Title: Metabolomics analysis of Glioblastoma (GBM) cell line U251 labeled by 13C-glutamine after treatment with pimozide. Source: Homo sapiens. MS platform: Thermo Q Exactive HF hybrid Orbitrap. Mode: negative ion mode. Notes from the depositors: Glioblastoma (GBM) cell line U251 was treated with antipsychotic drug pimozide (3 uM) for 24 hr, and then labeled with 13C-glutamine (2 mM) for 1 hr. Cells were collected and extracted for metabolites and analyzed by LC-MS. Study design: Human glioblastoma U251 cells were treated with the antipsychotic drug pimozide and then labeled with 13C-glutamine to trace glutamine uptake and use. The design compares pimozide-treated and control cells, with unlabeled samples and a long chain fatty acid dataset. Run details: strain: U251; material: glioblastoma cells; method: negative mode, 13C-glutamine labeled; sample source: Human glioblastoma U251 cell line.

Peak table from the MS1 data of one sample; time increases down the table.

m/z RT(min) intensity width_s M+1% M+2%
211.028 1.63 3.1e5 1 - -
166.051 1.63 2.8e5 1 - -
176.056 1.63 2.7e5 1 - -
426.510 1.63 1.6e5 1 - -
141.276 1.63 7.9e5 1 - -
233.148 1.63 4.6e5 1 - -
455.620 1.63 2.6e5 1 - -
76.645 1.63 3.4e5 1 - -
105.101 1.63 1.6e5 1 - -
248.023 1.64 8.7e5 1 - -
204.033 1.64 8.1e5 1 - -
109.245 1.64 5.9e5 1 - -
191.056 1.64 1.4e5 2 - -
181.018 1.64 9.5e5 1 - -
288.065 1.64 6.6e5 1 - -
161.046 1.64 4.5e5 1 - -
76.395 1.64 1.5e5 1 - -
304.078 1.64 1.1e6 2 - -
420.068 1.64 5.4e5 1 - -
359.995 1.64 4.2e5 1 - -
262.056 1.64 3.6e5 1 - -
169.018 1.64 3.2e5 1 - -
651.115 1.64 1.4e5 1 - -
205.035 1.64 6.9e5 3 - -
329.062 1.64 3.5e5 1 - -
435.989 1.64 2.3e5 1 - -
151.007 1.64 3.4e5 1 - -
611.163 1.64 2.2e5 1 - -
166.015 1.65 1.5e5 1 - -
135.019 1.65 1.5e5 3 - -
344.032 1.65 4.9e5 2 - -
595.078 1.65 2.9e5 1 - -
522.985 1.65 1.9e5 6 - -
286.068 1.65 1.5e5 1 - -
330.055 1.65 1.4e5 1 - -
440.486 1.65 1.3e5 1 - -
567.915 1.65 2.8e5 3 - -
103.040 1.65 2.5e5 2 - -
199.073 1.65 1.3e5 2 - -
162.023 1.65 1.2e5 4 - -
